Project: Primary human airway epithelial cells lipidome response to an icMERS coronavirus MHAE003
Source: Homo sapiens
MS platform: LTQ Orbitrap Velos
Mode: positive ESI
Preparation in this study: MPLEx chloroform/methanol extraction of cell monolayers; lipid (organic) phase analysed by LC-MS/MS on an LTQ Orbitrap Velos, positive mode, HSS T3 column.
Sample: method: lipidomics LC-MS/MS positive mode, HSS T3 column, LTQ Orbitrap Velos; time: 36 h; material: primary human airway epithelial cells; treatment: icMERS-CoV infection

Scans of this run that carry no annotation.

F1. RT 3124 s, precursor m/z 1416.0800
    124.9994 : 4
    184.0728 : 100
    185.0764 : 20
    186.0770 : 10

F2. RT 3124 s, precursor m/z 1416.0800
    706.8292 : 42
    707.8130 : 96
    708.8021 : 100
    709.7905 : 52
    710.7645 : 7
    720.8492 : 6
    721.8531 : 14
    722.7915 : 14
    723.8140 : 8
    890.9337 : 5
    891.8767 : 7
    892.8770 : 5
    1356.4226 : 7

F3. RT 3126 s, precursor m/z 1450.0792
    706.7715 : 85
    707.7734 : 28
    720.7928 : 11
    721.8741 : 4
    744.8060 : 100
    745.7828 : 40
    758.8242 : 12
    759.8988 : 6
    791.9735 : 2
    889.8643 : 5
    927.9414 : 6
    928.9656 : 2
    1391.4465 : 5
    1392.4822 : 4

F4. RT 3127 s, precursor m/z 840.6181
    184.1687 : 20
    307.3427 : 5
    487.5421 : 5
    614.2880 : 4
    628.7794 : 6
    653.8083 : 22
    654.8151 : 4
    655.7942 : 100
    656.6896 : 5
    706.8879 : 9
    707.8994 : 24
    708.7880 : 46
    709.7814 : 96
    710.5029 : 7
    782.0433 : 14
    782.9187 : 39
    822.9377 : 9
    823.8440 : 5

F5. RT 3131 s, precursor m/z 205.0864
    73.9696 : 4
    132.8319 : 4
    145.0691 : 8
    147.0926 : 28
    148.0779 : 11
    149.1712 : 100
    159.2067 : 13

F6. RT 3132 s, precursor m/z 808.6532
    184.0730 : 31
    185.0768 : 4
    227.2003 : 96
    228.2036 : 6
    255.2313 : 49
    256.2348 : 3
    283.2628 : 100
    284.2663 : 7

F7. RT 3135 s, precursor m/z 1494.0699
    706.7869 : 86
    707.8243 : 46
    708.7817 : 29
    709.9266 : 14
    710.8073 : 16
    720.9172 : 15
    721.9857 : 7
    731.0408 : 8
    783.8497 : 7
    784.7507 : 13
    786.0028 : 34
    786.8528 : 100
    787.8719 : 76
    788.8762 : 68
    791.8500 : 8
    802.0092 : 13
    1435.5145 : 7
    1475.6110 : 9

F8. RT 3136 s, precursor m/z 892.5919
    334.3053 : 20
    532.7667 : 23
    547.5533 : 19
    587.8860 : 39
    604.8798 : 26
    614.2466 : 18
    648.5583 : 19
    706.8505 : 48
    707.9016 : 86
    708.8232 : 23
    740.0806 : 24
    761.9396 : 91
    833.8873 : 26
    834.8898 : 43
    860.8333 : 52
    874.1107 : 23
    875.0453 : 59
    875.9684 : 100

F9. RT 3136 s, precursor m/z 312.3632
    311.2943 : 14
    311.3411 : 1
    312.1867 : 1
    312.2038 : 1
    312.2206 : 1
    312.2372 : 1
    312.2536 : 1
    312.3271 : 30
    312.3617 : 100

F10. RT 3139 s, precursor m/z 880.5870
    416.6668 : 30
    574.4427 : 19
    579.0522 : 19
    586.6891 : 24
    624.7654 : 32
    625.5680 : 25
    641.5223 : 27
    706.8762 : 23
    742.9622 : 22
    768.9036 : 19
    783.3717 : 27
    785.3756 : 23
    793.0272 : 24
    819.9341 : 18
    820.8907 : 52
    823.2869 : 28
    855.6233 : 23
    862.9386 : 100

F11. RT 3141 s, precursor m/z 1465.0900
    706.8137 : 53
    707.8123 : 79
    708.7943 : 51
    709.7833 : 7
    720.8337 : 7
    721.8297 : 11
    722.8095 : 7
    732.8020 : 26
    733.8077 : 12
    756.8238 : 52
    757.8218 : 100
    758.8105 : 69
    759.8113 : 11
    770.8464 : 7
    771.8258 : 13
    772.8202 : 10
    940.9097 : 6
    1405.3997 : 9

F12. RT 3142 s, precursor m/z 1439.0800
    706.7541 : 100
    707.7542 : 35
    708.7336 : 3
    720.7631 : 15
    721.8488 : 5
    730.7540 : 3
    732.0323 : 9
    732.7739 : 99
    733.7663 : 35
    746.7896 : 15
    747.7803 : 6
    889.8389 : 5
    890.9413 : 3
    915.9711 : 6
    916.8428 : 3
    1379.3888 : 5
    1380.4392 : 3

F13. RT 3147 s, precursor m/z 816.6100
    184.1727 : 60
    561.7750 : 2
    629.7916 : 13
    630.8134 : 16
    631.7909 : 100
    632.4723 : 3
    731.7664 : 4
    758.8096 : 3
    798.9120 : 6

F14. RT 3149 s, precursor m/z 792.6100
    184.1205 : 34
    477.7343 : 9
    483.4380 : 6
    554.6323 : 8
    577.8114 : 9
    602.2057 : 5
    604.8156 : 6
    605.7937 : 63
    607.0127 : 28
    607.8319 : 100
    609.6692 : 8
    706.9590 : 21
    707.8618 : 13
    733.7390 : 57
    734.8553 : 18
    736.9044 : 5
    774.9604 : 83
    775.9662 : 12

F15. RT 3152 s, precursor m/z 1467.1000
    732.8632 : 54
    733.8202 : 100
    734.7851 : 62
    735.7982 : 9
    746.8081 : 7
    747.8350 : 15
    748.8135 : 10
    915.9259 : 2
    916.8920 : 5
    917.8954 : 5
    1407.4423 : 5

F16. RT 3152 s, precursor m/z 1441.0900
    706.7873 : 58
    707.7733 : 100
    708.7596 : 66
    709.7904 : 7
    720.7974 : 8
    721.7864 : 14
    722.7810 : 9
    732.7798 : 57
    733.7769 : 99
    734.7753 : 76
    735.7584 : 12
    746.8256 : 8
    747.8007 : 15
    748.7952 : 10
    891.9196 : 4
    916.9110 : 4
    917.9189 : 6
    1381.5242 : 9

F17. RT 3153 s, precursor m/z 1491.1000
    732.8039 : 61
    733.7995 : 92
    734.7934 : 59
    735.8413 : 9
    746.9050 : 6
    747.7937 : 12
    748.8566 : 11
    756.7855 : 51
    757.7953 : 100
    758.7931 : 73
    759.8030 : 8
    770.7963 : 5
    771.9283 : 14
    772.8062 : 8
    917.0162 : 5
    940.9170 : 6
    941.9414 : 6
    1431.5642 : 9

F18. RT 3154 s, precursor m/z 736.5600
    124.9995 : 3
    184.0729 : 100
    185.0764 : 45
    186.0771 : 48
    187.0806 : 11
    736.5662 : 2

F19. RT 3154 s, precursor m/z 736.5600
    184.1423 : 100
    185.1323 : 58
    186.1783 : 62
    187.1323 : 14
    188.2094 : 3
    595.6979 : 17
    693.7710 : 7

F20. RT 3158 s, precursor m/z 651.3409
    184.1918 : 2
    295.3587 : 63
    296.0386 : 3
    322.1179 : 34
    371.2705 : 2
    593.6932 : 2
    594.7032 : 5
    595.6340 : 5
    632.8588 : 6
    634.3633 : 100
    635.4823 : 2

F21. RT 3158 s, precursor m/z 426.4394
    118.1517 : 24
    184.2188 : 28
    284.3199 : 16
    328.6877 : 25
    332.3633 : 16
    342.7007 : 48
    351.7049 : 20
    365.3575 : 33
    377.2888 : 15
    384.7510 : 72
    390.4614 : 15
    391.7751 : 77
    392.7880 : 19
    394.7974 : 88
    396.7238 : 100
    403.3822 : 26
    407.6536 : 70

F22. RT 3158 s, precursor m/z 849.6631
    117.1383 : 100
    118.1415 : 13
    124.9992 : 3
    184.0728 : 88

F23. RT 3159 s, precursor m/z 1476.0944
    706.8062 : 2
    732.8073 : 88
    733.6959 : 3
    742.8865 : 3
    744.7744 : 100
    745.7130 : 3
    746.8121 : 13
    758.8311 : 14
    770.8688 : 3
    915.9357 : 5
    927.9296 : 7
    983.3378 : 2
    1109.9042 : 7
    1110.9656 : 6
    1417.5779 : 4

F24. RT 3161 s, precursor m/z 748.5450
    184.1831 : 100
    185.1126 : 5
    340.3671 : 3
    464.5327 : 3
    510.7047 : 3
    520.7689 : 3
    565.8113 : 4
    608.0630 : 4
    631.9641 : 2
    650.8728 : 3
    688.8607 : 3
    689.8221 : 31
    730.2501 : 4
    730.8573 : 46

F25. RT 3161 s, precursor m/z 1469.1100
    732.8446 : 25
    733.8256 : 69
    734.8099 : 100
    735.7930 : 81
    736.7745 : 31
    737.7653 : 4
    746.8286 : 3
    747.8265 : 9
    748.8090 : 15
    749.7996 : 12
    750.8793 : 4
    916.9380 : 2
    917.9138 : 4
    918.8925 : 6
    919.8689 : 4
    1409.4636 : 6

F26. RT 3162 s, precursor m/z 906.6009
    308.2162 : 16
    354.8445 : 16
    429.3583 : 22
    539.4117 : 14
    565.6483 : 14
    566.7815 : 22
    599.5599 : 13
    633.9276 : 19
    703.7216 : 18
    732.8318 : 34
    754.9672 : 17
    813.8748 : 16
    832.0868 : 16
    852.2957 : 17
    863.9441 : 14
    875.0288 : 16
    888.7920 : 100
    889.8173 : 37

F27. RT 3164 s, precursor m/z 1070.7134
    566.7097 : 16
    584.7164 : 100
    585.3416 : 3
    746.8562 : 24
    907.9800 : 8
    908.9122 : 30
    1012.4540 : 2
    1053.0884 : 6

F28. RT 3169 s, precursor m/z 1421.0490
    688.8293 : 3
    689.9591 : 6
    690.7527 : 100
    691.3601 : 3
    704.7892 : 9
    732.7623 : 81
    733.7961 : 4
    746.8466 : 14
    873.9210 : 3
    915.9280 : 10
    1363.4956 : 6

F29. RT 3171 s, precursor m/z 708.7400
    184.0728 : 100
    185.0763 : 26
    186.0771 : 12

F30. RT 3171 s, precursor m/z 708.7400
    184.1453 : 100
    185.0953 : 41
    186.1763 : 15
    356.3145 : 3
    691.7762 : 2

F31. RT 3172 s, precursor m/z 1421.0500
    688.7457 : 100
    689.7764 : 22
    690.9674 : 5
    691.8695 : 9
    702.8951 : 13
    703.8118 : 7
    706.8211 : 11
    707.7739 : 8
    714.8579 : 13
    731.9867 : 11
    732.8627 : 79
    733.8587 : 43
    746.7900 : 6
    817.8593 : 7
    916.0400 : 6
    917.0178 : 5
    1362.4288 : 6
    1386.5643 : 39

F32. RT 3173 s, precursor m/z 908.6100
    455.5253 : 7
    496.7742 : 9
    518.6614 : 8
    566.8787 : 7
    584.7894 : 100
    598.8408 : 9
    603.7659 : 76
    648.8536 : 11
    697.7053 : 7
    722.7651 : 31
    723.7758 : 23
    727.7841 : 9
    732.7975 : 13
    738.8763 : 7
    796.8365 : 8
    849.7365 : 7
    877.0680 : 11
    891.0823 : 41

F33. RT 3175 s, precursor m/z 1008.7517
    227.2657 : 34
    255.2517 : 41
    255.9247 : 3
    283.3022 : 61
    311.3629 : 100
    311.9928 : 7
    531.5229 : 3
    543.6455 : 3
    571.6578 : 3
    990.8070 : 2
    991.9916 : 21

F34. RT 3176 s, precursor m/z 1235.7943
    251.2943 : 38
    733.0715 : 85
    748.8665 : 68
    786.1860 : 42
    852.4634 : 50
    885.4482 : 35
    886.7203 : 43
    893.1322 : 36
    1022.4044 : 69
    1036.2124 : 51
    1050.0046 : 66
    1112.7299 : 38
    1127.0956 : 35
    1131.2360 : 56
    1178.3781 : 45
    1192.2745 : 57
    1212.1696 : 53
    1218.4569 : 100

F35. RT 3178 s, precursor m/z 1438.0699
    704.8792 : 2
    705.7843 : 25
    706.7438 : 65
    720.8448 : 6
    732.7764 : 100
    733.7519 : 15
    734.7559 : 2
    746.8738 : 13
    889.8593 : 4
    915.8621 : 38
    916.8531 : 13
    917.8281 : 2
    1379.4594 : 3

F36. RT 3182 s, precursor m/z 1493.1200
    732.7952 : 60
    733.8231 : 94
    734.8258 : 60
    735.8230 : 9
    746.8439 : 9
    747.8457 : 13
    748.8210 : 9
    758.8447 : 53
    759.8346 : 100
    760.8033 : 75
    761.8252 : 14
    772.8501 : 7
    773.8525 : 16
    774.8359 : 10
    916.8656 : 6
    917.9336 : 5
    943.9640 : 6
    1433.4675 : 10

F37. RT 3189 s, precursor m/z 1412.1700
    705.2202 : 4
    705.8694 : 86
    706.8295 : 100
    707.8122 : 24
    719.8149 : 4
    720.9080 : 4
    888.0927 : 2
    888.9485 : 39
    889.9240 : 64
    890.9159 : 16

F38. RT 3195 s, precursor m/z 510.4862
    99.9221 : 19
    128.0643 : 17
    184.0724 : 80
    264.2680 : 100

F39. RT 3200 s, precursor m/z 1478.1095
    717.8632 : 3
    718.8674 : 4
    720.7766 : 92
    721.7176 : 3
    732.8368 : 5
    733.8680 : 4
    734.8151 : 15
    744.8060 : 3
    745.9381 : 4
    746.9457 : 3
    758.2340 : 5
    758.8478 : 100
    759.8372 : 6
    760.9014 : 2
    772.8575 : 14
    903.8502 : 5
    941.9062 : 7
    1419.4596 : 6

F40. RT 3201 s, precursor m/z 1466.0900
    705.8695 : 4
    706.9255 : 8
    707.8533 : 6
    732.8279 : 86
    733.8243 : 100
    734.8033 : 21
    746.8501 : 10
    747.8612 : 16
    748.8834 : 3
    758.8372 : 8
    759.8734 : 15
    760.8429 : 8
    915.9097 : 4
    916.9495 : 6
    941.9255 : 4
    942.9187 : 11
    943.9668 : 9
    1406.4003 : 5

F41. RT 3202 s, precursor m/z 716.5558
    184.1283 : 100
    184.9165 : 5
    573.7227 : 7
    574.7244 : 46
    575.6895 : 60

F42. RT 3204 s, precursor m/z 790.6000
    184.0824 : 4
    603.7512 : 12
    604.7548 : 13
    605.7199 : 100
    732.7487 : 31
    772.8434 : 3

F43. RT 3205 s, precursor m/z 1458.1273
    308.2828 : 11
    569.5146 : 5
    571.6208 : 7
    668.5831 : 18
    695.9228 : 12
    725.9626 : 12
    727.7393 : 28
    754.7417 : 55
    756.8534 : 10
    803.9346 : 6
    882.9399 : 75
    883.8260 : 100
    884.9108 : 40
    941.9594 : 8
    1176.2179 : 6
    1268.9829 : 5
    1435.5739 : 6
    1442.1501 : 8

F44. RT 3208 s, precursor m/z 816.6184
    184.1762 : 72
    596.3886 : 2
    629.8544 : 8
    630.8409 : 20
    631.7714 : 100
    633.2280 : 3
    718.8090 : 4
    756.8755 : 2
    758.8954 : 69
    760.7170 : 2

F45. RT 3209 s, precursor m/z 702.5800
    184.1644 : 14
    521.7938 : 3
    522.7886 : 13
    539.7162 : 3
    540.8035 : 5
    561.7276 : 19
    682.9373 : 3
    684.7957 : 100
    685.6179 : 5

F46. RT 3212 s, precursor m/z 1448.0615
    690.8094 : 13
    714.8280 : 5
    715.8010 : 10
    716.7675 : 100
    730.8883 : 5
    731.9580 : 3
    732.8629 : 57
    733.8627 : 13
    734.7732 : 3
    741.9712 : 3
    746.9219 : 8
    758.9359 : 28
    900.0109 : 3
    913.7866 : 3
    915.8478 : 10
    942.0028 : 3
    1294.3885 : 3
    1389.5302 : 11

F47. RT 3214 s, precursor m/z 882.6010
    308.1462 : 100
    504.5923 : 13
    559.8204 : 11
    561.7709 : 13
    600.5333 : 14
    608.2345 : 20
    617.7536 : 13
    621.8596 : 11
    628.4630 : 11
    696.6902 : 20
    721.3298 : 13
    738.8466 : 15
    791.3225 : 17
    796.8507 : 11
    822.8546 : 36
    847.9869 : 23
    864.8558 : 25
    866.0387 : 21

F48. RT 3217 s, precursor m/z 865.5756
    605.7321 : 9
    681.0610 : 3
    732.7887 : 16
    733.7852 : 46
    734.7692 : 100
    783.8850 : 2
    848.1497 : 5

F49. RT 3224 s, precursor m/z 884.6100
    307.8378 : 45
    309.1385 : 17
    504.7854 : 16
    624.6917 : 14
    629.8141 : 22
    690.6786 : 100
    699.8890 : 28
    743.8944 : 14
    759.8444 : 19
    768.0963 : 31
    808.9315 : 23
    823.3824 : 16
    824.6730 : 15
    826.7451 : 59
    852.9288 : 40
    855.5569 : 16
    867.0061 : 68
    867.8110 : 31

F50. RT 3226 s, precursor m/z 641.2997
    267.2994 : 63
    268.0756 : 3
    340.1339 : 26
    622.6023 : 6
    623.6984 : 22
    624.4485 : 100

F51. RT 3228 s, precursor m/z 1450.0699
    690.8104 : 19
    691.8477 : 40
    704.8382 : 17
    715.8174 : 14
    716.8658 : 78
    717.9491 : 100
    718.8906 : 30
    730.8237 : 11
    731.8380 : 16
    732.9050 : 68
    733.8241 : 48
    734.9572 : 31
    747.8038 : 18
    758.8487 : 36
    759.9253 : 69
    760.8645 : 22
    915.8956 : 58
    916.9598 : 23

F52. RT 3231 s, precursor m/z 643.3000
    340.2098 : 10
    341.2690 : 3
    342.2766 : 11
    624.7732 : 5
    625.8239 : 24
    626.4943 : 100

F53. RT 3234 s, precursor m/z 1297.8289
    520.5322 : 5
    540.7018 : 10
    541.4677 : 7
    608.3768 : 6
    718.8771 : 6
    732.8622 : 5
    746.9863 : 5
    749.3254 : 7
    750.5751 : 8
    758.8977 : 100
    759.9260 : 58
    760.7528 : 17
    761.6740 : 4
    767.8677 : 6
    864.6283 : 7
    1007.1250 : 18
    1206.9452 : 13
    1280.4532 : 6

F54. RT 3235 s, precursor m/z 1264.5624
    506.6891 : 100
    644.7709 : 13
    703.7445 : 15
    758.9685 : 97
    759.9832 : 33
    774.3158 : 12
    796.9254 : 37
    862.6104 : 16
    866.9891 : 14
    899.0142 : 12
    939.4631 : 14
    944.0591 : 18
    1002.3094 : 26
    1002.9531 : 33
    1009.0092 : 15
    1194.1075 : 29
    1229.3252 : 24
    1246.7684 : 64

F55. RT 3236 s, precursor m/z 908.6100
    431.4019 : 6
    566.8006 : 3
    583.8536 : 3
    584.8751 : 100
    585.6553 : 3
    605.7058 : 4
    714.7518 : 17
    717.9393 : 3
    722.8405 : 10
    746.2494 : 4
    746.9504 : 9
    767.9038 : 5
    834.7775 : 3
    837.2451 : 3
    876.1022 : 5
    877.1261 : 5
    891.1130 : 15
    892.0709 : 7

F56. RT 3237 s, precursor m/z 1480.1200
    720.8069 : 75
    721.8282 : 78
    722.7959 : 17
    734.8311 : 11
    735.8538 : 12
    736.9199 : 3
    747.8585 : 3
    758.8699 : 74
    759.8477 : 100
    760.8163 : 22
    772.8533 : 13
    773.8719 : 16
    903.9639 : 4
    904.9346 : 6
    941.9092 : 4
    943.0444 : 6
    1420.4677 : 7
    1421.5215 : 4

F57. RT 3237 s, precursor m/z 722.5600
    184.1862 : 100
    185.1712 : 20
    597.7310 : 17
    598.7466 : 8

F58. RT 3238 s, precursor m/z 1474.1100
    714.7616 : 54
    715.7606 : 61
    716.8063 : 64
    728.8707 : 4
    729.8900 : 9
    730.7974 : 4
    742.7545 : 3
    758.8137 : 100
    759.7986 : 74
    760.8709 : 17
    772.9441 : 12
    773.8328 : 10
    897.9213 : 4
    898.8923 : 4
    941.9219 : 8
    942.9984 : 6
    1414.4343 : 5
    1415.5179 : 7

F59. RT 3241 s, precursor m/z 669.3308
    307.6777 : 9
    396.6588 : 9
    434.4027 : 8
    468.8251 : 8
    544.7297 : 21
    545.8704 : 16
    552.8215 : 14
    571.8431 : 22
    580.8218 : 8
    605.7491 : 8
    610.7426 : 8
    613.0728 : 25
    613.7396 : 51
    623.8781 : 8
    650.8751 : 28
    651.7939 : 67
    652.7443 : 100
    654.1069 : 21

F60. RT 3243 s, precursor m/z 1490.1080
    732.7505 : 87
    746.7913 : 12
    758.7991 : 100
    759.8124 : 4
    772.8112 : 14
    915.9182 : 5
    941.8795 : 5
    1431.4556 : 5

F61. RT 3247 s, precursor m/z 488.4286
    149.1548 : 3
    226.1656 : 2
    280.7637 : 3
    290.7996 : 2
    328.8843 : 2
    366.6517 : 4
    369.7244 : 2
    371.7733 : 3
    385.2975 : 8
    413.6855 : 9
    443.3243 : 2
    461.6962 : 12
    470.8388 : 100

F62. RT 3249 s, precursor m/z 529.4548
    111.1198 : 8
    137.0176 : 7
    166.9092 : 6
    174.9035 : 8
    234.9272 : 8
    324.0941 : 8
    357.4211 : 7
    367.7183 : 7
    385.6569 : 9
    405.4759 : 6
    413.7002 : 7
    430.6870 : 15
    468.8206 : 30
    473.4955 : 24
    482.6853 : 21
    492.9110 : 41
    511.5860 : 100
    512.4846 : 34

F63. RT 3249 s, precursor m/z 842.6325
    184.1380 : 11
    587.9198 : 3
    655.8689 : 4
    656.8815 : 15
    657.9440 : 100
    784.0038 : 3
    784.9696 : 12
    824.9703 : 8

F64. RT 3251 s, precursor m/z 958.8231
    227.2864 : 23
    381.1544 : 21
    467.4996 : 23
    535.6786 : 25
    575.8312 : 25
    603.9338 : 30
    700.7444 : 21
    740.9351 : 18
    756.7816 : 40
    757.7572 : 100
    758.9508 : 15
    759.9327 : 27
    763.1619 : 20
    853.8259 : 16
    899.2283 : 18
    941.0229 : 70
    942.1429 : 27
    943.0452 : 18

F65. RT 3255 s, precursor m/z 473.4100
    116.9969 : 2
    135.0127 : 28
    136.0213 : 11
    137.0265 : 11
    201.1675 : 3
    247.2135 : 17
    248.2381 : 23
    249.1824 : 11
    360.3860 : 71
    361.3662 : 100
    417.3914 : 16
    456.3001 : 4

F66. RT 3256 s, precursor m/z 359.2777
    70.9686 : 4
    104.9786 : 5
    108.9544 : 4
    113.1369 : 10
    135.0753 : 100
    135.8517 : 4
    151.1251 : 5
    171.1984 : 5
    174.0920 : 4
    189.2227 : 5
    209.1813 : 4
    214.2331 : 4
    246.0909 : 5
    248.2010 : 4
    303.3140 : 4
    317.3900 : 11
    324.3611 : 8
    342.4055 : 12

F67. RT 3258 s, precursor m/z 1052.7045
    97.8902 : 5
    168.0877 : 5
    206.1618 : 6
    217.1505 : 5
    239.7878 : 5
    242.8403 : 5
    268.8449 : 5
    269.2466 : 100
    281.2445 : 15
    297.2789 : 13
    309.2781 : 96
    877.2856 : 4
    877.3442 : 4

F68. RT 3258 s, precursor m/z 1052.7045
    530.8151 : 4
    548.7595 : 33
    566.7617 : 8
    711.0046 : 4
    728.8862 : 4
    873.0427 : 6
    890.9889 : 8
    1035.0027 : 100
    1035.9357 : 6

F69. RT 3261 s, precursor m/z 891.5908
    583.5964 : 2
    607.6387 : 6
    631.9166 : 31
    746.7924 : 4
    758.8246 : 18
    760.0358 : 42
    760.7855 : 100
    761.4333 : 5
    873.8918 : 7

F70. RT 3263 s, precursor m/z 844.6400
    184.1845 : 37
    185.1930 : 8
    632.9296 : 9
    657.7761 : 14
    658.9902 : 18
    659.8861 : 100
    660.7338 : 12
    758.8116 : 25
    759.7843 : 54
    784.9901 : 9
    785.9966 : 22
    786.9177 : 31
    787.6533 : 9
    809.1147 : 7
    812.8683 : 9
    825.9875 : 7
    826.8311 : 26
    827.5056 : 7

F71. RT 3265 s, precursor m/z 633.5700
    137.1750 : 5
    151.1592 : 5
    179.1771 : 5
    205.2476 : 5
    249.2211 : 11
    264.2705 : 7
    266.2845 : 6
    267.3342 : 24
    293.3453 : 22
    330.4102 : 9
    347.4248 : 49
    348.4062 : 100
    541.7796 : 6
    558.7272 : 22
    559.8193 : 33
    576.7800 : 8
    577.8299 : 16
    615.8749 : 7

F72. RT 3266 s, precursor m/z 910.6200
    351.3646 : 4
    364.4473 : 5
    390.4596 : 9
    549.5932 : 4
    575.7496 : 5
    583.7864 : 9
    605.7762 : 12
    606.8359 : 6
    716.7834 : 43
    724.7609 : 100
    725.6056 : 5
    740.8291 : 4
    793.9816 : 7
    850.7550 : 9
    851.6816 : 7
    878.9163 : 9
    893.0548 : 19
    893.9739 : 4

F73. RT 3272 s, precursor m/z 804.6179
    184.1382 : 100
    184.9018 : 11
    397.4594 : 3
    540.6339 : 5
    549.8539 : 3
    605.8633 : 10
    618.8007 : 5
    619.8479 : 59
    621.7042 : 10
    661.6824 : 2
    663.7765 : 4
    699.8003 : 2
    717.7874 : 3
    745.6608 : 33
    746.7118 : 7
    772.8680 : 3
    786.9694 : 23
    787.9042 : 3

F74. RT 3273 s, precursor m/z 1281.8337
    437.3088 : 15
    443.7792 : 24
    584.6643 : 35
    683.9211 : 16
    758.8990 : 100
    784.9783 : 24
    786.8920 : 18
    915.9904 : 39
    970.1903 : 18
    991.0555 : 23
    991.9073 : 25
    999.6578 : 16
    1015.6659 : 32
    1061.0750 : 20
    1130.2474 : 20
    1156.9923 : 22
    1221.5968 : 29
    1254.0094 : 31
